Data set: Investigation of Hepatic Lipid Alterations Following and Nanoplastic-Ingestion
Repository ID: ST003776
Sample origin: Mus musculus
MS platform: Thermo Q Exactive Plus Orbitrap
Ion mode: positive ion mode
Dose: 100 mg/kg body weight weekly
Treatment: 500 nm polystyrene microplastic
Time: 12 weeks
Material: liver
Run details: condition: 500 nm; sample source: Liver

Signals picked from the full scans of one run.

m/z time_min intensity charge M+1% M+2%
428.381 11.02 3.8e4 - - -
390.212 11.02 2.5e4 - - -
400.233 11.02 2.0e4 - - -
384.186 11.02 2.0e4 - - -
381.251 11.02 1.2e4 - - -
413.290 11.02 1.1e4 - - -
391.136 11.03 3.7e4 - - -
393.297 11.03 3.7e4 - - -
408.217 11.03 3.6e4 - - -
419.226 11.03 3.3e4 - - -
396.240 11.03 2.4e4 - - -
428.300 11.03 1.9e4 - - -
405.188 11.03 1.1e4 - - -
413.362 11.03 1.0e4 - - -
381.079 11.03 8.0e3 - - -
422.347 11.04 2.5e4 - - -
383.254 11.04 2.5e4 - - -
420.222 11.04 2.3e4 - - -
430.316 11.04 2.3e4 - - -
399.197 11.04 2.1e4 - - -
409.258 11.04 2.1e4 - - -
411.273 11.04 2.0e4 - - -
401.258 11.04 1.6e4 - - -
382.331 11.04 1.1e4 - - -
402.107 11.04 9.5e3 - - -
410.399 11.04 9.4e3 - - -
399.222 11.04 7.5e3 - - -
386.399 11.05 3.1e4 - - -
423.419 11.05 2.0e4 - - -
397.367 11.05 1.0e4 - - -
400.270 11.06 3.6e4 - - -
384.420 11.06 2.4e4 - - -
400.985 11.06 2.4e4 - - -
429.217 11.06 2.1e4 - - -
420.355 11.06 2.1e4 - - -
421.322 11.06 1.2e4 - - -
398.399 11.06 1.2e4 - - -
413.157 11.07 4.0e4 - - -
383.206 11.07 3.3e4 - - -
421.223 11.07 3.0e4 - - -
426.430 11.07 2.8e4 - - -
384.295 11.07 2.4e4 - - -
394.207 11.07 1.5e4 - - -
411.170 11.07 1.2e4 - - -
387.366 11.07 1.1e4 - - -
405.239 11.07 9.4e3 - - -
406.352 11.08 4.2e4 - - -
404.264 11.08 3.6e4 - - -
384.311 11.08 3.1e4 - - -
409.404 11.08 2.8e4 - - -
409.147 11.08 2.6e4 - - -
406.280 11.08 1.1e4 - - -
397.234 11.08 1.1e4 - - -
382.259 11.08 1.1e4 - - -
407.204 11.08 1.0e4 - - -
382.295 11.08 8.8e3 - - -
417.188 11.08 7.6e3 - - -
414.284 11.09 3.7e4 - - -
391.224 11.09 2.5e4 - - -
422.221 11.09 2.3e4 - - -
416.036 11.09 2.2e4 - - -
389.319 11.09 2.2e4 - - -
413.229 11.09 2.0e4 - - -
391.356 11.09 2.0e4 - - -
391.151 11.09 2.0e4 - - -
386.273 11.09 1.1e4 - - -
381.146 11.09 1.1e4 - - -
392.337 11.09 1.1e4 - - -
430.279 11.09 1.0e4 - - -
387.698 11.09 2.9e4 - - -
381.153 11.09 2.3e4 - - -
419.276 11.09 2.2e4 - - -
408.186 11.09 1.2e4 - - -
383.222 11.09 1.0e4 - - -
407.388 11.09 7.8e3 - - -
427.172 11.10 2.4e4 - - -
417.270 11.10 2.3e4 - - -
429.233 11.10 1.9e4 - - -
421.242 11.10 1.3e4 - - -
383.233 11.10 1.3e4 - - -
427.230 11.10 1.1e4 - - -
389.120 11.10 9.0e3 - - -
394.316 11.10 8.3e3 - - -
418.254 11.11 3.9e4 - - -
412.218 11.11 3.9e4 - - -
389.157 11.11 2.3e4 - - -
423.309 11.11 1.2e4 - - -
423.275 11.12 4.6e4 - - -
387.235 11.12 2.2e4 - - -
415.227 11.12 2.1e4 - - -
398.290 11.13 2.5e4 - - -
389.193 11.13 1.9e4 - - -
429.189 11.13 1.3e4 - - -
413.308 11.13 9.2e3 - - -
387.289 11.14 3.1e4 - - -
413.194 11.14 9.1e3 - - -
403.288 11.15 3.6e4 - - -
389.305 11.15 3.0e4 - - -
427.470 11.15 2.7e4 - - -
399.178 11.15 2.4e4 - - -
381.335 11.15 2.2e4 - - -
400.290 11.15 1.2e4 - - -
401.258 11.16 3.3e4 - - -
427.281 11.16 3.1e4 - - -
417.253 11.16 1.2e4 - - -
410.267 11.16 1.0e4 - - -
400.233 11.16 3.0e4 - - -
419.188 11.16 1.2e4 - - -
401.341 11.17 3.0e4 - - -
